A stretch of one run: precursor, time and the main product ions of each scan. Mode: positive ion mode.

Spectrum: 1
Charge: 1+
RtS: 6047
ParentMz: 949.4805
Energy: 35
mass_to_charge: [917.3389,787.5546,931.6869,849.7755,365.2600,845.4297,515.3938,503.0535,907.9230,695.3076,683.6250,877.7197]
intensity: [100.0,77.8,74.4,62.5,51.4,36.4,28.6,28.1,23.5,19.8,19.6,17.7]

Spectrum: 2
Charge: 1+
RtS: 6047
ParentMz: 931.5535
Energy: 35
mass_to_charge: [913.5532,873.8453,869.7673,353.1940,799.5684,829.7650,767.2906,279.0439,800.8282,870.9110,653.1246,843.4351,627.4265,309.2273,867.8037,368.0544,310.0387,351.2333]
intensity: [100.0,68.9,65.1,58.3,55.9,45.1,43.3,41.3,39.5,39.2,38.8,38.7,37.6,37.3,34.2,34.2,34.2,33.8]

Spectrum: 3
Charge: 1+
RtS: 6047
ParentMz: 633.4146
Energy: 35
mass_to_charge: [615.4466,575.4944,597.4449,545.3461,529.2540,533.5464,462.9874,285.1026,557.4526,345.0707,390.2855,461.3083,485.1542,577.5551,369.2825,519.5891,576.4200,586.7415]
intensity: [100.0,41.3,25.5,22.9,16.9,16.4,14.7,13.8,11.3,11.1,10.8,10.7,10.1,10.0,9.7,9.3,9.2,9.2]

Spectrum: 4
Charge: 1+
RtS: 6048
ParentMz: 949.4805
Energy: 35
mass_to_charge: [584.2176,680.2696,891.9877,525.8443,789.3632,776.5565,782.0833,696.7626,667.2214,731.2534,904.7368,331.9790,602.2967,933.0588,606.8212,788.2684,933.8286,447.3823]
intensity: [100.0,94.1,80.3,76.3,70.3,70.1,55.8,55.1,44.8,38.7,37.5,29.6,29.5,27.2,26.8,21.9,19.1,19.0]

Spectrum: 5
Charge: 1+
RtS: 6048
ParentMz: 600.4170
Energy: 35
mass_to_charge: [582.5977,452.5482,564.4837,459.0336,299.1440,433.5264,544.2923,579.9977,320.1350,287.1118,331.3714,469.4318,521.3336,442.1963,264.2654,227.9010,220.1576,538.1885]
intensity: [100.0,89.0,58.1,48.4,47.8,33.0,31.0,29.6,26.8,24.7,24.6,23.4,20.8,19.6,19.6,19.6,19.0,17.0]

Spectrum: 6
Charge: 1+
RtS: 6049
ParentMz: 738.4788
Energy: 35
mass_to_charge: [502.2150,720.2867,407.4864,548.4732,590.0772,703.9624,541.2945,549.3434,269.2254,624.5405,719.3066,531.6623,478.1299,622.7299,678.4444,497.5488,465.4333,694.3583]
intensity: [100.0,92.4,81.1,69.4,64.6,64.2,55.2,52.9,52.7,51.7,50.0,49.8,48.8,45.1,42.6,41.2,40.4,39.6]

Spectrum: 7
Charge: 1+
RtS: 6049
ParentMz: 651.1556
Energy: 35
mass_to_charge: [271.0749,519.2082,632.4613,633.5518,590.2665,561.4695,594.4843,562.6515,614.5605,235.2687,389.4183,507.3892,602.5165,320.2094,452.9892,622.7859,564.9633,526.9515]
intensity: [100.0,52.5,41.7,11.0,10.7,5.1,4.7,4.6,3.7,3.6,3.3,3.1,3.1,3.0,2.9,2.8,2.8,2.8]

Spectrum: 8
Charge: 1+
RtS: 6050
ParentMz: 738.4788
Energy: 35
mass_to_charge: [679.2883,720.4564,721.4119,493.3121,695.3300,525.3895,542.5298,651.6083,517.5330,581.3775,677.4784,371.1950,294.9307,681.4255,703.4806,639.3366,479.4622,345.1336]
intensity: [100.0,54.5,45.2,32.8,32.5,26.4,25.6,24.9,24.3,22.1,20.3,19.9,19.7,18.4,18.3,17.6,17.4,16.2]

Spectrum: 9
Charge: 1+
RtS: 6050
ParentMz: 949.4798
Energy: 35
mass_to_charge: [835.9389,933.7842,431.4084,709.2169,764.8386,311.2453,701.4460,663.1891,791.8275,891.6693,543.1609,627.2867,715.4826,565.1456,822.8402,874.6163,649.7567,934.8638]
intensity: [100.0,66.5,31.2,27.1,26.7,25.6,23.2,22.1,18.2,17.1,17.0,13.7,13.3,12.7,12.6,12.6,11.5,11.5]

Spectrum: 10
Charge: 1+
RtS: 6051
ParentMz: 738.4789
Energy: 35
mass_to_charge: [720.4685,664.2126,719.5523,678.1144,706.2785,678.7975,702.8187,462.6807,680.0874,580.6847,707.2989,463.3072,579.2778,335.3562,529.6636,604.3575,608.4614,623.8688]
intensity: [100.0,92.2,89.9,75.2,72.9,69.7,68.9,59.1,58.4,53.1,51.1,46.2,45.6,45.0,43.5,43.2,40.1,35.9]

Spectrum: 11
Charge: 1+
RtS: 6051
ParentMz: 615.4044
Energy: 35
mass_to_charge: [599.5585,559.5621,555.3084,586.2521,571.4563,561.5475,573.1743,515.5649,558.3206,349.9586,352.2542,449.1459,354.8052,308.3189,323.3144,391.2316,600.6850,259.2050]
intensity: [100.0,44.2,25.6,21.3,19.3,18.1,16.8,16.8,16.6,11.6,10.9,10.7,10.5,10.3,8.6,8.3,8.1,7.7]

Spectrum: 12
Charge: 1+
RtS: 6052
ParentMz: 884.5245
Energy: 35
mass_to_charge: [750.2437,659.4792,588.3063,660.3726,627.4191,322.9818,367.0763,539.1534,309.0540,262.9499,628.4467,278.8934,721.4636,865.5718,749.4053,265.0092,570.3716,776.8854]
intensity: [100.0,70.2,29.5,29.2,26.9,22.8,18.3,16.6,14.4,14.1,13.1,13.0,12.3,11.2,11.2,10.1,8.3,7.9]

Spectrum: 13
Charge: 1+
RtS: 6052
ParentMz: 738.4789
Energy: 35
mass_to_charge: [721.4736,679.3764,720.4946,665.5082,495.0554,595.2879,693.4860,707.3481,383.2086,631.7950,525.3334,461.3840,437.2158,439.3380,555.4601,639.6261,635.5226,655.4671]
intensity: [100.0,79.0,61.6,39.7,35.9,32.4,29.2,27.9,26.6,26.2,25.4,24.1,21.6,21.5,21.1,21.1,20.6,20.2]

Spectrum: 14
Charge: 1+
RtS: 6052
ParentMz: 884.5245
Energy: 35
mass_to_charge: [751.3946,263.0734,278.9274,660.4319,588.7380,367.1104,309.2038,661.4426,263.9576,722.6591,322.9625,825.6567,250.9320,750.6845,264.9543,280.1375,306.9691,723.3754]
intensity: [100.0,69.8,59.4,55.8,52.2,48.9,41.8,37.6,36.8,35.4,34.7,34.0,31.2,30.1,23.8,23.6,23.5,23.2]

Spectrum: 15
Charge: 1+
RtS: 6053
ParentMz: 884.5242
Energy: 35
mass_to_charge: [750.2171,659.4643,263.0716,588.3196,660.4005,627.3776,628.4070,309.1487,350.8828,722.0128,366.8588,323.0591,264.8929,278.9848,395.0016,251.0131,306.8909,353.1446]
intensity: [100.0,87.4,75.3,54.1,47.5,42.4,41.0,38.5,35.4,32.8,31.6,31.2,29.0,28.4,21.3,16.9,16.7,16.4]

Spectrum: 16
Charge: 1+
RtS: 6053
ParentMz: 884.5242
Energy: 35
mass_to_charge: [751.1918,264.9447,263.1614,367.0573,661.4576,309.2618,867.5542,263.9444,825.5895,660.4647,588.5945,250.9614,279.1526,309.9182,251.9659,324.2167,589.4376,321.0222]
intensity: [100.0,88.4,84.4,70.4,60.7,56.7,55.4,54.8,50.9,46.9,44.8,44.2,43.3,40.2,37.6,35.9,33.8,33.4]

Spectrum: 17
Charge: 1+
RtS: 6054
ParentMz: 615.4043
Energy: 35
mass_to_charge: [599.4651,558.9271,557.4858,529.4844,515.4679,287.1652,601.6990,303.1771,571.1479,460.2939,559.8756,225.2369,373.1451,381.1104,418.8581,555.0550,581.2189,411.3904]
intensity: [100.0,42.0,30.6,25.9,15.2,14.8,14.0,12.1,12.0,11.3,11.2,9.4,9.2,8.7,8.2,8.0,8.0,7.0]

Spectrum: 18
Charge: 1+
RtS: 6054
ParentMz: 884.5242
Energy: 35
mass_to_charge: [263.0313,278.8578,868.3598,265.2005,825.9197,828.2552,411.1542,368.3804,826.9315,324.8505,308.8633,322.9242,310.1328,869.0567,261.1087,251.0999,797.7820,661.9950]
intensity: [100.0,65.0,57.3,57.1,53.6,49.9,47.3,46.3,45.2,37.6,37.3,36.1,32.5,28.6,26.6,22.9,22.4,21.9]

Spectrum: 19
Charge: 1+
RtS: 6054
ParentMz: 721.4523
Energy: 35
mass_to_charge: [703.6208,704.4344,689.3980,702.8041,549.3663,661.2585,633.3459,575.2394,391.4125,433.3333,327.2095,351.3260,647.5367,631.2640,663.3488,473.5743,675.5457,255.1014]
intensity: [100.0,51.5,38.2,37.8,24.3,22.9,22.5,21.9,20.6,20.2,19.6,19.1,18.8,17.1,16.9,16.7,16.6,14.5]

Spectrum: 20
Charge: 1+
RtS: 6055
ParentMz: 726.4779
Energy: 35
mass_to_charge: [529.5221,673.3734,681.4667,560.6006,562.6497,666.4013,511.3494,561.8493,708.6879,612.2567,652.3987,709.7682,418.3556,508.4469,639.0948,409.3412,604.2546,255.1126]
intensity: [100.0,39.9,31.3,19.0,17.5,15.9,15.7,15.0,14.7,14.7,14.4,14.2,11.0,11.0,10.8,10.6,10.3,9.9]

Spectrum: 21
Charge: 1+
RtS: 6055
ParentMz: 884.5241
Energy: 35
mass_to_charge: [265.1505,279.0001,262.9392,322.6953,828.4118,264.1100,323.7330,367.0449,309.0961,368.3131,280.2202,306.9677,251.1123,310.8687,337.2867,365.9853,295.3049,456.2876]
intensity: [100.0,69.6,66.9,62.4,57.5,55.7,51.3,49.3,47.7,34.5,31.3,28.8,27.1,24.6,24.3,23.5,22.6,22.5]

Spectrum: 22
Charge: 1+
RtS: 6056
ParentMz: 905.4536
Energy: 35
mass_to_charge: [667.3763,593.3991,747.5500,533.4960,794.6500,887.6113,861.3309,844.0453,395.3965,691.5108,827.5563,683.1201,839.6859,653.7983,591.0859]
intensity: [100.0,96.2,84.6,81.2,77.7,72.6,65.9,58.3,42.9,39.5,39.4,37.5,36.0,32.3,25.6]

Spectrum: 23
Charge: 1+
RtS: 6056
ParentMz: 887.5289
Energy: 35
mass_to_charge: [827.5839,631.4312,264.9708,279.1492,264.0068,675.0486,266.0841,340.0664,493.1628,869.7514,310.0216,757.5181,829.4437,368.2220,643.7458,367.0773,295.1518,551.3347]
intensity: [100.0,98.4,61.2,57.9,55.9,49.1,47.0,46.9,40.5,39.0,36.3,36.3,32.9,32.8,29.4,27.4,27.2,26.7]

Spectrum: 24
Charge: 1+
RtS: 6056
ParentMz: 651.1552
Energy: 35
mass_to_charge: [271.1219,519.1778,632.6816,433.0749,591.4656,592.8668,475.0886,590.5010,594.0456,562.5333,565.0814,563.3417,633.6543,536.4225,385.1717]
intensity: [100.0,64.4,28.7,6.5,5.2,4.9,4.3,4.1,3.9,3.6,3.4,2.3,2.2,2.0,2.0]

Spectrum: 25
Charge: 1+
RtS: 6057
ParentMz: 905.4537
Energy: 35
mass_to_charge: [545.6293,887.3514,552.6443,821.6435,716.5461,888.0217,746.7950,422.2206,591.3806,653.5467]
intensity: [100.0,85.0,55.4,53.1,43.7,31.0,30.7,21.7,19.1,19.1]

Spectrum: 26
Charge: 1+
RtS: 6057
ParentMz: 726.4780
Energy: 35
mass_to_charge: [529.6004,708.3399,707.5778,695.9842,681.5048,608.9018,514.4777,667.6988,673.4142,424.3575,453.2394,561.5974,690.5228,545.5961,442.3860,623.2596,678.6509,320.3067]
intensity: [100.0,88.4,70.2,54.7,52.5,43.6,43.2,42.3,40.9,40.8,33.5,32.9,32.8,32.5,32.4,30.7,29.0,25.3]

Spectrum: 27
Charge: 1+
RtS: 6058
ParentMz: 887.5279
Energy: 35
mass_to_charge: [265.1512,631.1900,869.6206,253.1664,829.9320,850.6307,323.0573,309.1549,264.3322,675.3865,499.8618,771.4100,743.3862,262.9332,725.7527,278.9340,529.8850,569.4272]
intensity: [100.0,85.5,50.9,49.9,45.4,43.2,40.6,37.8,36.8,33.2,32.4,31.7,30.1,29.7,27.6,27.5,26.6,26.4]

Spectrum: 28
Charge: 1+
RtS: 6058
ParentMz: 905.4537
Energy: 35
mass_to_charge: [888.7112,653.4256,875.3248,725.5159,707.4096,654.7812,628.0838,601.8801,843.5969,702.4595,847.5870,746.8093,818.6166,831.2842,887.4785,561.3846,848.2784,553.0242]
intensity: [100.0,78.8,76.8,51.3,51.2,43.5,41.7,38.5,38.0,30.8,26.7,25.9,23.0,23.0,20.2,20.2,18.8,17.4]

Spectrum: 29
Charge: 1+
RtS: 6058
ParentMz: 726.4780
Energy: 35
mass_to_charge: [709.6994,669.7321,479.3205,683.8879,639.6703,667.5818,537.4263,625.4619,649.3859,690.9168,595.6382,437.1387,351.2736,679.8085,385.1779,525.2583,569.3414,708.5820]
intensity: [100.0,51.4,45.2,38.0,35.5,32.5,30.4,28.3,27.3,25.8,25.5,24.7,24.0,21.9,21.7,21.4,21.3,20.7]

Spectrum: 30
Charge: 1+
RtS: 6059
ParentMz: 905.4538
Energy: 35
mass_to_charge: [533.5928,847.6494,845.8508,860.4720,804.6918,659.0063,806.4459,653.6135,818.6727]
intensity: [100.0,76.1,73.0,60.4,54.2,47.9,47.9,35.4,35.4]

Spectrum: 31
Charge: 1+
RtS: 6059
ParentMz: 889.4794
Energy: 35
mass_to_charge: [627.3111,871.5317]
intensity: [100.0,70.4]

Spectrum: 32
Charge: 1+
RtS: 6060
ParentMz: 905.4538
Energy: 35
mass_to_charge: [773.3849,831.4033,675.5491,889.6924,755.3067,798.5424,645.4802,635.4223,600.4863,526.9714,579.3862,505.3504,653.4261,847.5512,654.8536,531.5764,576.8876,545.8580]
intensity: [100.0,93.7,92.3,91.0,73.1,48.7,47.6,45.6,43.5,33.5,30.6,28.5,28.5,27.8,26.4,26.3,25.6,25.3]

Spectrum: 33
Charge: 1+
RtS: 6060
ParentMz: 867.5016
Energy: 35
mass_to_charge: [849.5422,507.7787,603.3620,508.4885,733.2497,501.3751,673.9654,339.4034,420.9539,521.3962,659.8253,635.5068,832.2765,807.6932,749.7709,823.0406,633.9052,255.2850]
intensity: [100.0,53.0,39.3,37.7,34.7,29.9,26.1,25.7,23.2,22.9,22.1,19.9,19.5,19.4,19.3,19.3,18.7,18.5]

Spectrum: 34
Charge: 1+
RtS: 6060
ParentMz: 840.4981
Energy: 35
mass_to_charge: [494.7432,277.0251,365.0093,602.1835,279.0020,309.0465,323.0789,264.9321,320.7706,526.6989,539.0079,451.2278,263.1966,422.7532,822.6527,482.9548,796.7964,782.7043]
intensity: [100.0,59.6,59.1,37.0,28.0,22.8,21.6,20.5,19.1,16.0,9.6,9.5,9.5,9.2,8.9,7.6,7.4,7.3]

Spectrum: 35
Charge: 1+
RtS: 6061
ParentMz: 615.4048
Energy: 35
mass_to_charge: [598.3022,558.5179,560.5214,541.3749,528.7132,601.4554,517.3669,403.2601,571.7551,572.7492,584.2047,209.0836,402.3951,343.3046,570.8364,367.3435,581.4429,406.3833]
intensity: [100.0,32.1,21.5,20.1,19.4,16.4,14.7,14.2,12.1,12.1,11.8,11.4,11.4,10.3,9.9,8.4,8.4,8.3]

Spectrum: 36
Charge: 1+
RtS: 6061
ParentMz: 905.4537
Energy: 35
mass_to_charge: [849.6990,889.0967,889.7276,531.4069,745.2079,576.8000,397.4604,593.5168,875.7015,665.6390,693.5252,673.5776,890.7761,451.2700,845.8940,561.5193,675.4733,718.9846]
intensity: [100.0,62.2,55.6,47.8,38.7,35.3,35.3,33.0,31.6,30.8,30.8,28.5,27.9,25.1,24.5,23.9,23.3,23.1]

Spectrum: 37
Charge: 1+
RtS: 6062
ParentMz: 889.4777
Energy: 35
mass_to_charge: [889.4837,627.5820]
intensity: [100.0,0.9]

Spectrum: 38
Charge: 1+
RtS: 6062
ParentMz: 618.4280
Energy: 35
mass_to_charge: [600.4608,582.5660,560.6660,555.4707,422.6701,590.1064,460.4669,559.4809,530.3249,322.1995,254.9920,541.4130,310.6813,498.4898,574.4653,208.7696,548.7078,324.3898]
intensity: [100.0,62.5,31.9,31.3,29.0,27.3,26.4,25.5,24.7,23.4,22.2,21.7,20.4,18.2,16.5,14.8,13.9,13.1]

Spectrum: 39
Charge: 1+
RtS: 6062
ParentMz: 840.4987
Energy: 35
mass_to_charge: [494.9678,263.1935,279.0803,277.0875,365.2166,323.0925,265.0398,251.0123,320.9867,309.1221,821.4387,350.8940,822.6801,494.1720,450.8957,602.1951,366.9478,306.9974]
intensity: [100.0,59.3,46.4,41.2,37.1,34.9,34.8,32.3,31.8,28.3,20.4,18.6,17.5,16.9,16.7,14.9,14.7,14.5]

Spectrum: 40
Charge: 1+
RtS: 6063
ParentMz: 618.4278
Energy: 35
mass_to_charge: [600.3924,457.4275,601.0390,477.3967,561.9131,461.9230,582.2985,560.5851,351.1183,518.6284,215.2673,557.6104,426.1478,472.7957,546.4033,352.1735,574.7186,556.6486]
intensity: [100.0,24.7,19.2,18.3,17.5,17.2,16.1,16.0,15.1,14.0,11.5,11.3,11.0,10.0,9.6,8.8,7.5,7.4]

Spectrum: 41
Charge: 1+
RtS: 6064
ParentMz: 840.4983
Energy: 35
mass_to_charge: [263.0643,264.9105,250.8423,264.0323,278.9547,322.9925,783.6404,366.7807,309.1783,352.1207,365.2520,350.2458,324.1443,733.7167,495.9014,252.1057,310.1345,410.9365]
intensity: [100.0,61.9,51.0,49.8,44.3,43.7,36.6,35.4,30.2,29.8,26.7,26.4,24.4,23.9,21.7,21.6,20.1,20.1]

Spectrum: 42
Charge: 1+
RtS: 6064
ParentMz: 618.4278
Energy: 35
mass_to_charge: [601.5219,600.5790,382.7716,573.1775,487.3777,557.6307,531.4117,270.1641,213.1484,561.4890,436.0637,485.1474,415.3311,583.3292,335.3013,245.1598,575.5386,560.8145]
intensity: [100.0,37.5,30.2,25.8,21.3,18.7,18.3,15.9,15.5,15.1,14.2,13.8,11.8,11.1,10.5,10.3,10.0,9.5]

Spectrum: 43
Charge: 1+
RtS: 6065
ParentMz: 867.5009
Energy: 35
mass_to_charge: [849.3900,807.5538,838.0526,581.1898,793.5782,591.5781,493.4440,719.3592,709.3806,850.0939,560.5480,767.7154,559.5490,325.3805,824.0137,491.0562,687.4236,661.4135]
intensity: [100.0,29.3,25.5,21.0,19.3,19.2,18.2,17.6,17.2,16.3,15.9,15.6,15.3,15.2,13.8,13.1,12.8,12.8]

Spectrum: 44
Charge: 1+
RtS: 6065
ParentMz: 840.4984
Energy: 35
mass_to_charge: [263.0464,264.1669,251.0481,322.8285,278.9173,410.9089,368.1308,307.2082,251.9829,543.0566,644.0864,426.6788,435.3222,453.7488,309.1531,367.1603,265.0725,451.0322]
intensity: [100.0,69.0,59.0,57.8,56.9,39.9,38.2,36.3,35.9,26.3,25.3,22.5,20.3,19.4,19.2,18.4,17.9,16.9]

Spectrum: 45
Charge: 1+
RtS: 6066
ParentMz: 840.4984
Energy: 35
mass_to_charge: [265.0745,253.0454,366.8306,279.0591,311.0795,322.9039,263.1020,250.9498,309.2040,823.6993,324.0009,264.1182,267.0423,252.1196,352.7460,824.7272,562.3889,734.8706]
intensity: [100.0,47.4,47.1,46.8,44.8,41.8,39.6,38.6,34.6,33.8,28.2,25.4,22.8,21.1,20.7,18.4,18.3,16.8]

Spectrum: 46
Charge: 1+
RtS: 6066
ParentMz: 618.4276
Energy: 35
mass_to_charge: [601.4458,531.5104,575.3329,561.4737,573.6038,591.4918,547.5851,432.2259,505.5994,479.4644,309.3653,517.3935,369.3359,435.0234,590.3623,299.2593,487.3140,391.1736]
intensity: [100.0,38.8,31.7,24.8,16.5,16.2,12.6,11.2,10.9,10.5,9.2,7.9,7.9,7.5,7.4,7.0,6.4,6.4]

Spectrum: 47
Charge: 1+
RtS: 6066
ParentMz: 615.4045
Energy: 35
mass_to_charge: [597.5269,557.4207,571.1648,409.2535,600.5450,429.4589,553.7412,565.4372,587.4996,395.3362,497.1758,542.8975,401.1469,393.4099,441.4614,255.0863,329.3165,432.9468]
intensity: [100.0,24.6,14.6,12.9,12.4,10.4,9.2,8.5,8.4,8.1,8.0,7.7,6.6,6.0,5.8,5.7,5.5,5.4]

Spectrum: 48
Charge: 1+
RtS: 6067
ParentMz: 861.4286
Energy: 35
mass_to_charge: [801.6909,842.7766,800.6472,843.7230,457.2292,615.5928,787.4899,600.4373,807.6964,523.1758,579.4374,484.3745,803.5035,731.4625,716.9778,375.3696,507.3035,729.5478]
intensity: [100.0,64.4,54.2,46.0,36.0,34.2,28.9,23.0,21.4,21.2,20.1,19.8,19.7,19.5,18.6,17.9,17.0,16.7]

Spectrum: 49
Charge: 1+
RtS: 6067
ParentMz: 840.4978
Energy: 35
mass_to_charge: [264.9161,278.9764,263.1728,367.1536,263.9680,309.0201,266.9736,411.8289,324.1468,323.1265,310.1095,250.9344,824.8469,261.9058,783.5168,253.0158,350.1649,394.8401]
intensity: [100.0,74.3,58.0,53.9,52.3,47.8,39.7,34.1,33.6,32.3,27.0,24.6,24.5,24.0,22.2,21.7,20.6,20.0]

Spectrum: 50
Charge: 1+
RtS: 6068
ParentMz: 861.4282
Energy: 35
mass_to_charge: [843.6974,571.3817,801.5912,753.4433,493.4026,845.6281,773.6807,497.0189,461.9141,641.4389,567.2763,347.2098,342.3026,485.6955,803.6285,539.5068,362.3071,573.6093]
intensity: [100.0,75.2,69.0,56.5,46.2,44.0,43.6,39.4,39.1,37.9,36.8,35.7,35.7,34.9,33.8,33.8,33.0,32.7]

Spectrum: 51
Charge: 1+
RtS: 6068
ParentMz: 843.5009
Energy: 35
mass_to_charge: [825.2922,265.2117,279.2255,324.2309,253.2402,783.3770,264.1374,784.8758,785.6054,280.1286,685.3937,740.7313,455.0522,254.0999,311.0712,498.8911,352.4105,262.9798]
intensity: [100.0,78.5,70.5,67.4,58.0,54.3,52.2,50.7,44.4,39.9,36.5,35.4,31.9,31.4,29.3,29.0,28.9,28.2]

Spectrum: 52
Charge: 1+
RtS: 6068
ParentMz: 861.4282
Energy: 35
mass_to_charge: [817.6880,673.8781,845.3531,843.6256,803.3525,713.7347,715.8773,647.5891,683.8056,531.2917,604.3173,825.3046,688.7153,659.8146,379.3653,561.4108,801.5610,405.4106]
intensity: [100.0,74.6,58.1,55.7,48.1,44.4,43.6,41.7,40.7,35.6,35.0,32.7,31.8,30.1,29.7,29.1,28.9,27.3]

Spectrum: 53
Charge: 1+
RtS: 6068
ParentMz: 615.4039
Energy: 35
mass_to_charge: [599.4913,559.4719,484.8765,558.6116,425.4748,529.2448,247.2932,517.7402,383.8618,435.1611,573.9309,581.0787,545.6896,331.3055,445.4669,481.0362,395.3492,571.6434]
intensity: [100.0,22.7,19.8,10.4,10.2,10.2,10.1,8.9,8.6,7.9,6.8,6.7,6.6,6.1,6.1,5.7,5.5,5.4]

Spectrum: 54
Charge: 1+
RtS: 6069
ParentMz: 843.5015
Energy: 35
mass_to_charge: [265.1487,278.9926,264.1396,253.0928,251.1127,252.1896,281.0364,825.3670,311.1790,324.1211,310.2132,785.0399,306.6843,279.9067,263.0243,266.1841,565.2015,785.8098]
intensity: [100.0,94.2,85.7,65.8,58.0,56.6,53.1,50.9,47.0,43.9,43.4,39.0,36.8,35.5,33.5,32.8,30.9,29.8]

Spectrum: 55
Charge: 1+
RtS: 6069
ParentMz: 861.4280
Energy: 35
mass_to_charge: [729.6099,826.3409,844.7819,843.4796,817.5038,675.8204,674.7817,801.0870,802.1624,724.7224,633.5967,803.0494,616.5415,787.9749,773.5681,736.7155,473.1831,577.2899]
intensity: [100.0,75.9,72.6,68.1,60.0,59.1,54.4,53.6,41.2,41.1,40.4,39.6,39.2,38.0,30.8,30.7,29.6,28.3]

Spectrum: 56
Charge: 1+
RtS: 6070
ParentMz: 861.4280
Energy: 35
mass_to_charge: [845.1760,715.0124,355.2379,826.8568,743.6260,846.0742,504.1508,774.5265,575.5814,744.7028,634.7127,685.6464,592.8340,455.1907,461.3940,653.5621,677.0325,645.6264]
intensity: [100.0,41.4,24.9,20.9,15.5,13.7,13.5,13.5,13.4,13.2,12.3,12.0,11.4,11.4,11.4,11.3,10.9,10.8]

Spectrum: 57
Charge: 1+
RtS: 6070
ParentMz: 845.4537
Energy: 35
mass_to_charge: [583.4926]
intensity: [100.0]

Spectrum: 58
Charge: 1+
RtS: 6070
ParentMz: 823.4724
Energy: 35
mass_to_charge: [659.6014,805.6343,763.5543,717.6552,673.6744,591.7825,605.6982,537.3560,619.5206,511.3527,658.8384,483.2474,729.6586,745.7839,779.5788,489.3687,497.2280,491.5609]
intensity: [100.0,34.3,19.6,14.3,11.5,11.1,10.4,10.4,10.2,9.8,9.4,7.6,6.9,6.7,6.7,6.5,6.4,5.9]

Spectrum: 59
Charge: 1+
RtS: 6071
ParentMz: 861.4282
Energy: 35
mass_to_charge: [809.1302,640.0753,547.5536,654.4626,646.6441,545.7272,845.3948,746.4094,663.7350,661.8276,459.3782,332.1852,803.4810,846.0563,448.5078,673.7451,591.1680,610.3146]
intensity: [100.0,98.4,92.6,89.8,78.8,77.8,76.9,76.2,74.1,72.7,71.9,71.8,60.8,58.9,58.5,55.1,54.2,52.0]

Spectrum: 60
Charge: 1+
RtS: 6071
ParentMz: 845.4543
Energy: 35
mass_to_charge: [583.3848]
intensity: [100.0]

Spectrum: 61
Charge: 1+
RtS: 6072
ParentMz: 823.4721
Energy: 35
mass_to_charge: [659.6494,763.3272,765.2385,805.3488,691.6266,804.6130,789.5764,689.5565,435.3779,503.5908,548.1140,637.4962,527.2545,653.4858,647.2769,741.2684,309.2216,565.3891]
intensity: [100.0,40.9,38.1,31.1,27.6,23.1,21.0,16.7,16.6,15.7,14.9,14.3,14.3,14.2,13.7,12.2,12.0,11.9]

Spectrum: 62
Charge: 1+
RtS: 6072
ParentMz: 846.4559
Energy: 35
mass_to_charge: [846.5209,845.6552]
intensity: [100.0,82.7]

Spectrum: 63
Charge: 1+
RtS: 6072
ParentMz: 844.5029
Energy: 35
mass_to_charge: [583.3951,743.4925,725.4074,637.4565,699.4458,407.2578,813.4693,681.4861,826.8889,565.4669,264.1851,456.4905,787.5856,539.3460,479.4962,567.4085,784.5860,781.5979]
intensity: [100.0,54.8,46.6,40.3,34.1,30.7,29.4,27.0,26.2,25.5,23.2,22.9,22.8,20.9,20.4,19.8,18.3,17.9]

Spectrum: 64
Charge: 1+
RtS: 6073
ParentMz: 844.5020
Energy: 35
mass_to_charge: [583.3941,699.4354,521.2286,389.3858,611.5013,825.5914,826.7488,539.2170,725.5657,493.5799,565.5707,681.3802,549.0895,264.3090,783.7449,653.0929,697.5615,325.0320]
intensity: [100.0,55.4,54.4,52.3,48.9,36.5,30.7,27.2,26.8,26.8,26.2,25.6,24.1,20.2,19.6,18.5,16.8,16.7]

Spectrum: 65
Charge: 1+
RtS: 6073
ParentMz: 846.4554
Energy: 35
mass_to_charge: [583.4746]
intensity: [100.0]

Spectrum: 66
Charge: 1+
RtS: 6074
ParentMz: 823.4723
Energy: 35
mass_to_charge: [806.4700,308.0287,761.4691,660.3221,372.1078,766.6047,659.3150,571.4705,764.3594,726.6614,742.6860,704.0886,503.5363,596.7031,586.9840,765.5884,591.9824,669.4656]
intensity: [100.0,53.2,37.4,33.5,23.3,21.9,20.5,19.2,18.5,17.4,17.0,16.4,15.8,13.9,13.8,13.2,12.3,11.5]

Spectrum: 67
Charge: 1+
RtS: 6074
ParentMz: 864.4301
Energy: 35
mass_to_charge: [845.5970,634.3483,722.4877,804.8035,804.0805,560.1661,789.5967,562.5831,803.0753,493.4411,549.4554,536.3267,806.4460,614.4556,633.3494,540.5786,773.4875,596.1883]
intensity: [100.0,57.9,52.5,49.5,40.2,38.8,34.5,34.1,32.4,30.6,30.5,29.8,29.7,29.6,29.0,28.2,27.2,26.7]

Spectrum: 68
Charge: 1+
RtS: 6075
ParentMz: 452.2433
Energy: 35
mass_to_charge: [434.2569,406.3853,390.4458,243.0217,394.3543,416.0431,239.0126,326.7475,396.3557,219.1280,280.1882,435.7144,215.0279,338.2050]
intensity: [100.0,34.0,12.3,12.3,12.0,10.4,10.2,8.3,8.3,8.2,7.5,5.3,4.4,4.4]

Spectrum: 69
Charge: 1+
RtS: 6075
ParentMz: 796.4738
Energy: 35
mass_to_charge: [263.1020,251.0907,235.0734,309.2640,366.9843,760.1217,265.1009,306.9127,537.0728,451.0320,623.5881,482.7723,278.8212,581.8714,233.0717,736.4856,545.6557,395.2477]
intensity: [100.0,86.6,83.1,36.1,35.0,33.1,29.7,28.8,27.2,27.1,25.1,21.5,21.0,20.2,19.6,19.2,18.5,18.4]

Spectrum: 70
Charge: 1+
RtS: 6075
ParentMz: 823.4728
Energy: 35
mass_to_charge: [806.5767,692.6702,739.6771,764.4404,765.6127,805.7932,750.2122,766.4595,455.5504,633.6845,781.1410,531.3772,522.5487,734.0681,690.0331,283.3524,603.7534,576.4291]
intensity: [100.0,79.4,73.9,71.2,57.3,55.8,55.7,54.5,52.5,50.8,50.7,40.7,40.7,39.0,37.6,35.9,35.2,32.5]

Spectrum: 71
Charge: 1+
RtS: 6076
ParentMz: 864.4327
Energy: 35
mass_to_charge: [846.6345,804.4826,790.4883,711.4744,643.7761,789.7736,465.2767,847.5014,805.5988,548.6147,722.7005,308.0889,307.0153,742.9163,604.0836,704.6797,761.7166,608.5526]
intensity: [100.0,96.2,74.2,52.0,41.7,37.6,36.6,32.4,30.8,30.6,30.3,29.8,28.9,27.9,26.4,26.0,24.1,23.6]

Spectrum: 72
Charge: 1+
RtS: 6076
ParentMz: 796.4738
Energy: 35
mass_to_charge: [779.5080,262.8472,235.0244,740.1077,695.6310,395.1061,323.0004,753.3543,410.7020,338.9572,636.7033,452.0999,455.3608,625.2250,307.1873,649.1220,739.4513,324.0817]
intensity: [100.0,80.0,61.0,56.8,44.3,40.9,37.6,35.8,30.4,27.1,24.0,22.6,22.4,21.9,20.5,20.5,20.0,20.0]

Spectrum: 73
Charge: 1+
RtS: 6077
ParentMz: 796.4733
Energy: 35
mass_to_charge: [250.9928,263.0810,278.7812,450.9896,323.1036,235.0031,320.9249,309.0233,265.0705,277.1868,367.1060,688.7231,306.9703,232.9997,498.9237,394.8400,494.4758,450.1793]
intensity: [100.0,94.9,73.5,70.9,68.8,68.6,67.1,54.9,51.2,43.5,33.7,27.7,24.8,23.4,18.6,15.6,15.2,13.4]

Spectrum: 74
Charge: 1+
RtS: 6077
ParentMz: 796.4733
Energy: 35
mass_to_charge: [251.1567,262.9173,279.0916,234.9823,264.1698,252.0471,323.2065,306.6711,264.9470,309.0381,307.8750,294.9667,236.1963,277.9879,411.0199,351.1986,265.8508,367.0355]
intensity: [100.0,80.2,74.7,53.8,43.5,37.8,35.9,26.3,25.0,24.7,22.0,21.2,20.6,19.1,17.4,17.1,15.9,15.1]

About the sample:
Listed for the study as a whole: Petroselinum crispum, blank sample
Instrument: LTQ-FT (Thermo Fisher Scientific)
Sample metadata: tissue: shoot; cultivar: Paramount; treatment: greenhouse grown; organism: Petroselinum crispum
Project: LC-MS analysis of parsley
Repository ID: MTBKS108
